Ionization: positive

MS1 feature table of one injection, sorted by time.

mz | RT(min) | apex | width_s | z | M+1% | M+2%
572.479 | 3.80 | 4.9e3 | 3 | - | - | -
686.373 | 3.80 | 4.7e3 | 3 | - | - | -
686.574 | 3.80 | 8.2e3 | 3 | - | - | -
572.315 | 3.80 | 4.9e3 | 2 | 3 | 81 | -
185.115 | 3.81 | 5.5e3 | 14 | - | - | -
204.175 | 3.82 | 4.9e3 | 2 | - | - | -
126.994 | 3.82 | 4.3e3 | 3 | - | - | -
257.979 | 3.82 | 3.9e3 | 4 | - | - | -
844.251 | 3.83 | 7.5e3 | 2 | - | - | -
844.453 | 3.83 | 6.5e3 | 2 | - | - | -
844.051 | 3.83 | 5.8e3 | 3 | - | - | -
844.646 | 3.83 | 4.2e3 | 2 | - | - | -
732.549 | 3.83 | 3.7e3 | 17 | - | - | -
315.176 | 3.84 | 3.9e3 | 3 | - | - | -
758.567 | 3.84 | 1.3e4 | 24 | - | - | -
257.975 | 3.84 | 3.8e3 | 7 | - | - | -
315.180 | 3.84 | 3.7e3 | 3 | - | - | -
772.578 | 3.85 | 3.6e3 | 2 | - | - | -
126.990 | 3.86 | 4.1e3 | 5 | - | - | -
361.199 | 3.86 | 3.6e3 | 2 | - | - | -
866.863 | 3.86 | 6.1e3 | 2 | - | - | -
867.068 | 3.86 | 5.9e3 | 2 | - | - | -
866.665 | 3.86 | 5.7e3 | 3 | - | - | -
782.570 | 3.86 | 4.8e3 | 6 | - | - | -
867.264 | 3.86 | 4.4e3 | 2 | - | - | -
398.762 | 3.87 | 5.3e3 | 24 | 2 | 50 | -
785.588 | 3.87 | 4.2e3 | 3 | - | - | -
272.933 | 3.90 | 8.0e3 | 21 | - | - | -
231.907 | 3.90 | 6.4e3 | 8 | - | - | -
126.996 | 3.90 | 4.5e3 | 4 | - | - | -
759.572 | 3.91 | 6.1e3 | 20 | - | - | -
786.600 | 3.91 | 3.6e3 | 8 | - | - | -
298.042 | 3.91 | 4.2e3 | 24 | - | - | -
759.564 | 3.93 | 5.4e3 | 3 | - | - | -
782.564 | 3.94 | 5.4e3 | 4 | - | - | -
272.936 | 3.95 | 7.4e3 | 4 | - | - | -
785.591 | 3.95 | 6.9e3 | 4 | - | - | -
942.241 | 3.95 | 4.2e3 | 2 | - | - | -
760.579 | 3.96 | 5.9e3 | 18 | - | - | -
714.376 | 4.00 | 4.8e3 | 2 | 3 | 102 | -
188.919 | 4.01 | 1.2e4 | 1 | - | - | -
273.955 | 4.01 | 5.8e3 | 35 | - | - | -
126.990 | 4.02 | 4.1e3 | 4 | - | - | -
805.198 | 4.05 | 5.0e3 | 2 | - | - | -
414.335 | 4.05 | 4.7e3 | 2 | - | - | -
805.440 | 4.05 | 4.6e3 | 2 | - | - | -
602.986 | 4.06 | 3.7e3 | 2 | - | - | -
165.046 | 4.06 | 6.7e3 | 131 | - | - | -
603.187 | 4.06 | 3.6e3 | 2 | - | - | -
611.789 | 4.07 | 5.2e3 | 2 | - | - | -
603.974 | 4.07 | 4.8e3 | 2 | - | - | -
612.978 | 4.07 | 4.2e3 | 2 | - | - | -
613.773 | 4.07 | 3.5e3 | 2 | - | - | -
612.777 | 4.07 | 5.4e3 | 2 | - | - | -
620.596 | 4.08 | 5.6e3 | 2 | - | - | -
621.783 | 4.08 | 4.7e3 | 2 | - | - | -
621.387 | 4.08 | 4.5e3 | 2 | - | - | -
620.794 | 4.08 | 4.0e3 | 2 | - | - | -
630.389 | 4.08 | 6.5e3 | 2 | - | - | -
629.401 | 4.08 | 5.5e3 | 1 | - | - | -
631.382 | 4.08 | 4.5e3 | 1 | - | - | -
631.582 | 4.08 | 3.8e3 | 2 | - | - | -
639.391 | 4.09 | 5.5e3 | 2 | - | - | -
794.481 | 4.09 | 4.6e3 | 2 | - | - | -
639.194 | 4.09 | 7.6e3 | 2 | - | - | -
638.210 | 4.09 | 5.7e3 | 2 | - | - | -
638.407 | 4.09 | 5.5e3 | 2 | - | - | -
647.208 | 4.09 | 5.3e3 | 2 | - | - | -
638.997 | 4.09 | 4.8e3 | 1 | - | - | -
640.189 | 4.09 | 4.6e3 | 2 | - | - | -
535.664 | 4.09 | 4.4e3 | 2 | - | - | -
638.005 | 4.09 | 4.2e3 | 2 | - | - | -
648.200 | 4.10 | 6.0e3 | 2 | 1 | 64 | -
647.012 | 4.10 | 5.4e3 | 2 | - | - | -
543.173 | 4.10 | 5.1e3 | 2 | - | - | -
551.169 | 4.10 | 3.9e3 | 2 | - | - | -
647.999 | 4.10 | 6.5e3 | 2 | - | - | -
656.808 | 4.10 | 6.0e3 | 2 | 1 | 63 | -
657.002 | 4.10 | 5.9e3 | 2 | - | - | -
805.239 | 4.10 | 5.5e3 | 2 | - | - | -
655.813 | 4.10 | 5.4e3 | 2 | - | - | -
656.013 | 4.10 | 5.3e3 | 2 | - | - | -
550.348 | 4.10 | 5.3e3 | 2 | - | - | -
550.176 | 4.10 | 5.0e3 | 2 | 3 | 106 | -
551.334 | 4.10 | 4.0e3 | 2 | - | - | -
557.847 | 4.10 | 4.0e3 | 2 | - | - | -
664.821 | 4.11 | 6.3e3 | 2 | - | - | -
664.620 | 4.11 | 5.5e3 | 2 | - | - | -
665.810 | 4.11 | 4.9e3 | 2 | - | - | -
664.418 | 4.11 | 4.1e3 | 2 | - | - | -
556.857 | 4.11 | 3.8e3 | 2 | - | - | -
666.805 | 4.11 | 3.6e3 | 2 | - | - | -
557.680 | 4.12 | 7.5e3 | 2 | - | - | -
665.613 | 4.12 | 6.6e3 | 2 | - | - | -
558.508 | 4.12 | 5.6e3 | 2 | - | - | -
666.605 | 4.12 | 5.3e3 | 2 | - | - | -
674.214 | 4.12 | 4.9e3 | 2 | - | - | -
558.675 | 4.12 | 4.7e3 | 2 | - | - | -
564.852 | 4.12 | 4.3e3 | 2 | 3 | 159 | -
565.678 | 4.12 | 4.3e3 | 2 | 3 | 108 | -
815.255 | 4.12 | 4.1e3 | 3 | - | - | -
564.028 | 4.12 | 3.9e3 | 2 | - | - | -
675.405 | 4.12 | 3.8e3 | 1 | - | - | -
674.419 | 4.12 | 7.1e3 | 2 | - | - | -
683.419 | 4.12 | 5.9e3 | 2 | - | - | -
673.624 | 4.12 | 5.5e3 | 2 | - | - | -
571.699 | 4.12 | 5.5e3 | 2 | - | - | -
674.619 | 4.12 | 5.3e3 | 2 | - | - | -
682.232 | 4.12 | 4.4e3 | 2 | - | - | -
296.116 | 4.13 | 8.5e3 | 2 | - | - | -
579.693 | 4.13 | 8.0e3 | 2 | - | - | -
573.184 | 4.13 | 7.5e3 | 2 | - | - | -
572.355 | 4.13 | 7.1e3 | 2 | 3 | 68 | -
572.189 | 4.13 | 6.7e3 | 2 | 3 | 105 | -
580.521 | 4.13 | 5.9e3 | 2 | - | - | -
580.035 | 4.13 | 5.7e3 | 1 | - | - | -
691.031 | 4.13 | 5.3e3 | 2 | - | - | -
571.533 | 4.13 | 5.2e3 | 2 | 2 | 53 | -
691.237 | 4.13 | 5.0e3 | 2 | - | - | -
682.428 | 4.13 | 4.7e3 | 2 | - | - | -
578.872 | 4.13 | 4.6e3 | 2 | 3 | 74 | -
573.018 | 4.13 | 4.4e3 | 1 | - | - | -
683.018 | 4.13 | 3.6e3 | 2 | - | - | -
587.039 | 4.13 | 8.5e3 | 2 | - | - | -
579.859 | 4.13 | 7.4e3 | 2 | - | - | -
579.038 | 4.13 | 6.5e3 | 2 | - | - | -
586.206 | 4.13 | 6.4e3 | 2 | 3 | 64 | -
580.689 | 4.13 | 6.3e3 | 2 | - | - | -
692.226 | 4.13 | 5.6e3 | 2 | - | - | -
692.022 | 4.13 | 5.5e3 | 2 | 1 | 68 | -
700.043 | 4.13 | 4.7e3 | 1 | - | - | -
584.192 | 4.13 | 3.9e3 | 2 | - | - | -
586.039 | 4.13 | 3.8e3 | 2 | 2 | 107 | -
594.370 | 4.14 | 8.7e3 | 2 | 3 | 86 | -
299.111 | 4.14 | 7.1e3 | 3 | - | - | -
588.027 | 4.14 | 6.3e3 | 2 | - | - | -
587.857 | 4.14 | 5.7e3 | 2 | 3 | 94 | -
701.029 | 4.14 | 5.1e3 | 2 | - | - | -
700.832 | 4.14 | 5.0e3 | 2 | - | - | -
699.838 | 4.14 | 4.5e3 | 2 | - | - | -
587.372 | 4.14 | 4.4e3 | 1 | - | - | -
702.026 | 4.14 | 4.3e3 | 1 | - | - | -
591.694 | 4.14 | 3.6e3 | 2 | - | - | -
593.547 | 4.14 | 7.1e3 | 2 | - | - | -
593.709 | 4.14 | 6.3e3 | 2 | 2 | 83 | -
586.866 | 4.14 | 5.6e3 | 2 | 3 | 123 | -
833.471 | 4.14 | 5.5e3 | 2 | 2 | 76 | -
709.636 | 4.14 | 4.9e3 | 2 | - | - | -
718.642 | 4.14 | 4.5e3 | 2 | - | - | -
717.651 | 4.14 | 4.0e3 | 2 | - | - | -
588.685 | 4.14 | 3.7e3 | 1 | - | - | -
601.874 | 4.15 | 9.3e3 | 3 | - | - | -
601.709 | 4.15 | 9.1e3 | 2 | - | - | -
594.545 | 4.15 | 9.0e3 | 3 | - | - | -
602.534 | 4.15 | 7.3e3 | 2 | 1 | 42 | -
601.051 | 4.15 | 6.5e3 | 2 | 2 | 86 | -
602.702 | 4.15 | 5.9e3 | 2 | - | - | -
600.884 | 4.15 | 4.5e3 | 2 | 3 | 103 | -
717.450 | 4.15 | 4.3e3 | 2 | - | - | -
609.051 | 4.15 | 9.8e3 | 2 | - | - | -
609.213 | 4.15 | 8.5e3 | 2 | 2 | 51 | -
610.039 | 4.15 | 5.1e3 | 2 | - | - | -
727.249 | 4.15 | 4.6e3 | 2 | - | - | -
608.879 | 4.15 | 4.6e3 | 2 | 2 | 90 | -
727.448 | 4.15 | 4.2e3 | 2 | - | - | -
893.547 | 4.15 | 3.8e3 | 2 | - | - | -
621.214 | 4.15 | 3.6e3 | 11 | - | - | -
616.383 | 4.16 | 7.2e3 | 2 | - | - | -
615.723 | 4.16 | 5.4e3 | 2 | - | - | -
617.210 | 4.16 | 5.2e3 | 2 | - | - | -
616.218 | 4.16 | 5.2e3 | 2 | 3 | 131 | -
615.562 | 4.16 | 4.5e3 | 2 | 2 | 55 | -
617.049 | 4.16 | 4.0e3 | 2 | 3 | 119 | -
608.054 | 4.16 | 3.9e3 | 2 | 2 | 107 | -
610.698 | 4.16 | 3.7e3 | 1 | - | - | -
623.063 | 4.16 | 5.3e3 | 2 | - | - | -
624.715 | 4.16 | 5.2e3 | 2 | - | - | -
624.547 | 4.16 | 4.2e3 | 2 | - | - | -
623.719 | 4.17 | 6.9e3 | 2 | 3 | 67 | -
375.238 | 4.17 | 5.6e3 | 2 | - | - | -
639.222 | 4.17 | 4.3e3 | 2 | - | - | -
753.662 | 4.17 | 4.2e3 | 2 | - | - | -
630.397 | 4.17 | 3.8e3 | 2 | - | - | -
631.068 | 4.17 | 5.3e3 | 2 | - | - | -
638.393 | 4.17 | 4.8e3 | 2 | - | - | -
637.573 | 4.17 | 3.8e3 | 2 | - | - | -
637.739 | 4.17 | 3.8e3 | 2 | - | - | -
645.730 | 4.18 | 4.6e3 | 2 | - | - | -
213.145 | 4.19 | 5.2e3 | 2 | - | - | -
861.736 | 4.20 | 4.8e3 | 3 | - | - | -
861.986 | 4.21 | 4.9e3 | 3 | - | - | -
487.148 | 4.21 | 3.9e3 | 2 | - | - | -
471.184 | 4.21 | 2.6e4 | 2 | 1 | 19 | -
357.136 | 4.21 | 4.5e3 | 3 | - | - | -
261.110 | 4.23 | 6.4e3 | 3 | - | - | -
382.153 | 4.25 | 4.7e3 | 2 | - | - | -
307.181 | 4.25 | 3.6e3 | 2 | - | - | -
290.073 | 4.26 | 8.8e3 | 4 | - | - | -
439.161 | 4.27 | 5.3e3 | 3 | - | - | -
479.142 | 4.28 | 3.1e4 | 3 | 1 | 18 | 107
470.137 | 4.28 | 5.8e3 | 2 | - | - | -
472.133 | 4.28 | 4.8e3 | 2 | - | - | -
292.069 | 4.28 | 4.0e3 | 3 | - | - | -
202.216 | 4.29 | 1.1e4 | 2 | - | - | -
929.304 | 4.29 | 4.1e3 | 3 | - | - | -
398.342 | 4.30 | 3.9e3 | 2 | - | - | -
358.257 | 4.31 | 4.3e3 | 3 | - | - | -
353.229 | 4.31 | 7.3e3 | 2 | - | - | -
987.745 | 4.31 | 4.9e3 | 2 | - | - | -
987.985 | 4.31 | 4.7e3 | 2 | - | - | -
369.193 | 4.31 | 3.9e3 | 2 | - | - | -
199.182 | 4.35 | 1.7e4 | 2 | 1 | 10 | -
262.236 | 4.35 | 1.4e4 | 3 | - | - | -
400.249 | 4.37 | 6.5e3 | 2 | - | - | -
247.154 | 4.38 | 4.5e3 | 2 | - | - | -
412.283 | 4.38 | 2.5e4 | 2 | 1 | 29 | 10
430.293 | 4.38 | 2.1e4 | 2 | 1 | 26 | -
252.636 | 4.38 | 1.4e4 | 2 | - | - | -
504.262 | 4.38 | 9.6e3 | 2 | 1 | 25 | -
488.294 | 4.38 | 7.0e3 | 2 | 1 | 35 | -
298.039 | 4.38 | 3.6e3 | 15 | - | - | -
323.084 | 4.40 | 3.6e3 | 2 | - | - | -
247.157 | 4.41 | 6.5e3 | 2 | - | - | -
216.098 | 4.41 | 5.1e3 | 1 | - | - | -
210.185 | 4.43 | 4.3e3 | 3 | - | - | -
400.249 | 4.44 | 5.6e3 | 3 | - | - | -
126.990 | 4.44 | 4.6e3 | 10 | - | - | -
416.246 | 4.45 | 7.2e3 | 5 | 1 | 28 | -
239.969 | 4.46 | 6.8e3 | 3 | - | - | -
218.151 | 4.46 | 6.0e3 | 132 | - | - | -
177.953 | 4.47 | 4.9e3 | 37 | - | - | -
255.945 | 4.49 | 1.0e4 | 28 | - | - | -
280.099 | 4.51 | 7.1e3 | 2 | - | - | -
273.955 | 4.51 | 6.5e3 | 48 | - | - | -
272.933 | 4.52 | 8.3e3 | 24 | - | - | -
255.942 | 4.53 | 1.1e4 | 7 | - | - | -
181.122 | 4.54 | 4.3e3 | 3 | - | - | -
256.954 | 4.55 | 3.6e3 | 20 | - | - | -
282.907 | 4.55 | 3.7e3 | 8 | - | - | -
557.218 | 4.56 | 8.4e3 | 2 | 1 | 28 | -
416.245 | 4.57 | 5.9e3 | 3 | 1 | 34 | -
199.186 | 4.58 | 5.0e3 | 6 | - | - | -
261.110 | 4.59 | 4.2e3 | 26 | - | - | -
287.173 | 4.60 | 8.2e3 | 2 | - | - | -
236.999 | 4.61 | 5.8e3 | 5 | - | - | -
239.966 | 4.61 | 8.4e3 | 12 | - | - | -
360.274 | 4.61 | 4.4e3 | 4 | - | - | -
272.936 | 4.63 | 8.8e3 | 3 | - | - | -
231.907 | 4.63 | 6.8e3 | 44 | - | - | -
367.137 | 4.63 | 6.8e3 | 3 | - | - | -
250.177 | 4.65 | 2.4e4 | 6 | 1 | 14 | -
177.955 | 4.66 | 4.5e3 | 3 | - | - | -
130.967 | 4.67 | 2.8e4 | 158 | - | - | -
255.945 | 4.67 | 1.2e4 | 17 | - | - | -
279.092 | 4.67 | 1.1e4 | 55 | 1 | 19 | -
301.075 | 4.67 | 5.1e3 | 46 | - | - | -
418.265 | 4.67 | 4.0e3 | 4 | - | - | -
257.975 | 4.67 | 3.6e3 | 5 | - | - | -
82.014 | 4.68 | 6.5e3 | 261 | - | - | -
272.933 | 4.69 | 7.7e3 | 3 | - | - | -
271.188 | 4.70 | 1.1e4 | 3 | - | - | -
292.153 | 4.74 | 2.1e4 | 3 | 1 | 15 | -
583.257 | 4.74 | 4.5e3 | 3 | - | - | -
165.046 | 4.75 | 6.4e3 | 82 | - | - | -
418.262 | 4.75 | 7.0e3 | 3 | - | - | -
255.010 | 4.75 | 3.8e3 | 69 | - | - | -
156.041 | 4.76 | 9.7e3 | 261 | - | - | -
236.999 | 4.77 | 6.1e3 | 23 | - | - | -
167.549 | 4.77 | 4.8e3 | 158 | - | - | -
208.943 | 4.78 | 6.7e3 | 167 | - | - | -
260.166 | 4.79 | 1.5e4 | 3 | - | - | -
123.040 | 4.79 | 1.3e4 | 262 | - | - | -
260.169 | 4.79 | 1.4e4 | 3 | - | - | -
353.158 | 4.83 | 5.2e3 | 3 | - | - | -
239.966 | 4.84 | 8.2e3 | 3 | - | - | -
418.261 | 4.85 | 5.3e3 | 3 | - | - | -
272.933 | 4.86 | 8.1e3 | 7 | - | - | -
215.092 | 4.86 | 5.7e3 | 141 | - | - | -
309.132 | 4.86 | 1.1e4 | 3 | - | - | -
365.279 | 4.86 | 4.8e3 | 1 | - | - | -
272.936 | 4.87 | 8.2e3 | 3 | - | - | -
240.232 | 4.87 | 3.6e3 | 3 | - | - | -
350.138 | 4.89 | 3.6e3 | 3 | - | - | -
488.267 | 4.91 | 4.9e3 | 2 | 1 | 28 | -
488.272 | 4.91 | 4.5e3 | 3 | 1 | 31 | -
472.300 | 4.91 | 4.3e3 | 3 | - | - | -
301.284 | 4.91 | 3.6e3 | 2 | - | - | -
282.907 | 4.93 | 3.8e3 | 3 | - | - | -
239.966 | 4.94 | 7.9e3 | 6 | 1 | 25 | -
386.289 | 4.94 | 4.4e3 | 3 | - | - | -
343.207 | 4.94 | 3.9e3 | 3 | - | - | -
272.936 | 4.94 | 8.5e3 | 2 | - | - | -
344.216 | 4.96 | 5.6e3 | 2 | 1 | 24 | -
627.533 | 4.96 | 3.9e3 | 16 | - | - | -
272.933 | 4.97 | 8.5e3 | 27 | - | - | -
387.235 | 4.98 | 3.9e3 | 2 | - | - | -
288.287 | 4.98 | 9.5e3 | 5 | 1 | 18 | -
385.304 | 4.98 | 5.7e3 | 2 | 1 | 30 | -
245.077 | 4.99 | 6.6e3 | 3 | - | - | -
168.024 | 5.01 | 4.2e3 | 204 | - | - | -
256.954 | 5.01 | 3.6e3 | 26 | - | - | -
362.890 | 5.01 | 2.4e4 | 2 | - | - | -
88.952 | 5.01 | 2.3e4 | 2 | - | - | -
101.950 | 5.01 | 1.1e4 | 56 | - | - | -
318.876 | 5.01 | 1.1e4 | 1 | - | - | -
231.908 | 5.01 | 8.9e3 | 20 | - | - | -
280.097 | 5.01 | 7.8e3 | 2 | - | - | -
77.039 | 5.01 | 5.9e3 | 2 | - | - | -
259.993 | 5.01 | 4.8e3 | 2 | - | - | -
255.945 | 5.02 | 1.3e4 | 26 | - | - | -
129.979 | 5.02 | 4.1e3 | 234 | - | - | -
272.257 | 5.02 | 9.7e3 | 2 | - | - | -
254.246 | 5.02 | 6.8e3 | 2 | - | - | -
302.213 | 5.03 | 4.1e3 | 2 | - | - | -
134.117 | 5.07 | 5.5e3 | 242 | - | - | -
126.995 | 5.08 | 4.8e3 | 6 | - | - | -
237.002 | 5.09 | 5.8e3 | 3 | - | - | -
443.235 | 5.09 | 3.7e3 | 2 | 1 | 30 | -
219.896 | 5.09 | 3.5e3 | 9 | - | - | -
286.144 | 5.09 | 2.0e4 | 2 | 1 | 17 | -
308.125 | 5.09 | 8.2e3 | 3 | 1 | 20 | -
158.961 | 5.10 | 1.1e4 | 158 | - | - | -
244.264 | 5.10 | 4.9e3 | 2 | - | - | -
537.204 | 5.11 | 2.4e4 | 2 | 1 | 23 | 8
535.205 | 5.11 | 2.1e4 | 3 | 1 | 24 | -
318.105 | 5.11 | 1.2e4 | 3 | 1 | 13 | 49
254.249 | 5.14 | 1.4e4 | 3 | 1 | 16 | -
214.252 | 5.16 | 1.8e4 | 3 | - | - | -
239.969 | 5.16 | 7.7e3 | 3 | - | - | -
350.987 | 5.16 | 7.4e3 | 3 | - | - | -
329.003 | 5.16 | 3.8e3 | 4 | - | - | -
251.000 | 5.16 | 3.7e3 | 4 | - | - | -
348.989 | 5.17 | 8.0e3 | 3 | - | - | -
219.896 | 5.17 | 3.8e3 | 4 | - | - | -
73.532 | 5.17 | 4.8e3 | 130 | - | - | -
410.290 | 5.17 | 3.7e3 | 3 | - | - | -
274.182 | 5.18 | 4.7e3 | 2 | - | - | -
231.907 | 5.18 | 6.9e3 | 6 | - | - | -
256.299 | 5.19 | 8.0e3 | 3 | - | - | -
419.240 | 5.19 | 5.0e3 | 2 | - | - | -
484.323 | 5.20 | 1.1e4 | 2 | 1 | 22 | -
301.076 | 5.20 | 3.8e3 | 10 | 1 | 21 | -
388.306 | 5.20 | 2.3e4 | 4 | 1 | 23 | -
282.277 | 5.20 | 6.2e3 | 3 | - | - | -
236.999 | 5.21 | 5.6e3 | 12 | - | - | -
230.246 | 5.21 | 3.0e4 | 2 | 1 | 14 | -
228.267 | 5.21 | 6.1e3 | 3 | - | - | -
239.966 | 5.22 | 8.3e3 | 14 | - | - | -
344.280 | 5.22 | 1.5e4 | 2 | 1 | 20 | -
185.114 | 5.22 | 8.0e3 | 119 | - | - | -
372.243 | 5.23 | 5.4e3 | 3 | 1 | 23 | -
229.139 | 5.24 | 3.6e3 | 18 | - | - | -
126.990 | 5.25 | 4.9e3 | 38 | - | - | -
231.907 | 5.26 | 6.2e3 | 9 | - | - | -
462.340 | 5.27 | 1.4e4 | 3 | - | - | -
484.323 | 5.27 | 3.6e3 | 3 | - | - | -
839.461 | 5.28 | 1.4e4 | 3 | 1 | 13 | -
839.256 | 5.28 | 9.9e3 | 3 | 1 | 26 | -
847.050 | 5.28 | 8.9e3 | 3 | - | - | -
846.852 | 5.28 | 6.8e3 | 3 | - | - | -
847.453 | 5.28 | 4.9e3 | 3 | - | - | -
840.061 | 5.28 | 4.8e3 | 3 | - | - | -
839.057 | 5.28 | 4.4e3 | 3 | - | - | -
839.860 | 5.28 | 8.8e3 | 3 | - | - | -
847.255 | 5.28 | 7.4e3 | 3 | - | - | -
147.035 | 5.28 | 4.9e3 | 158 | - | - | -
846.646 | 5.29 | 3.7e3 | 3 | 1 | 72 | -
174.127 | 5.32 | 2.7e4 | 3 | 1 | 13 | -
298.274 | 5.32 | 1.1e4 | 3 | - | - | -
320.254 | 5.32 | 5.9e3 | 3 | - | - | -
255.945 | 5.33 | 1.1e4 | 41 | - | - | -
324.235 | 5.34 | 1.5e4 | 3 | 1 | 19 | -
168.029 | 5.35 | 4.7e3 | 2 | - | - | -
215.092 | 5.37 | 5.5e3 | 68 | - | - | -
237.002 | 5.39 | 5.5e3 | 3 | - | - | -
272.933 | 5.39 | 8.5e3 | 13 | - | - | -
147.035 | 5.40 | 4.5e3 | 53 | - | - | -
464.355 | 5.41 | 6.6e3 | 2 | - | - | -
358.295 | 5.41 | 5.6e3 | 3 | - | - | -
437.193 | 5.41 | 2.4e4 | 3 | 1 | 24 | -
415.212 | 5.41 | 7.8e3 | 3 | 1 | 23 | -
453.169 | 5.41 | 7.5e3 | 3 | 1 | 27 | -
461.271 | 5.41 | 4.7e3 | 2 | - | - | -
514.313 | 5.41 | 3.7e3 | 3 | 1 | 33 | -
414.321 | 5.42 | 1.3e4 | 3 | 1 | 23 | -
282.903 | 5.42 | 3.7e3 | 25 | - | - | -
61.008 | 5.42 | 7.5e3 | 119 | - | - | -
268.261 | 5.43 | 7.3e3 | 3 | - | - | -
429.368 | 5.43 | 2.4e4 | 3 | 1 | 24 | 3
412.305 | 5.43 | 1.2e4 | 2 | - | - | -
236.999 | 5.43 | 5.4e3 | 21 | - | - | -
346.199 | 5.44 | 1.9e4 | 2 | 1 | 19 | -
126.995 | 5.44 | 4.7e3 | 3 | - | - | -
325.139 | 5.45 | 1.1e4 | 3 | 1 | 16 | -
307.127 | 5.45 | 1.0e4 | 3 | 1 | 18 | -
482.323 | 5.45 | 7.3e3 | 3 | 1 | 28 | -
230.122 | 5.45 | 6.7e3 | 2 | - | - | -
459.635 | 5.45 | 6.4e3 | 2 | - | - | -
521.219 | 5.45 | 6.2e3 | 3 | - | - | -
159.076 | 5.45 | 1.2e4 | 3 | - | - | -
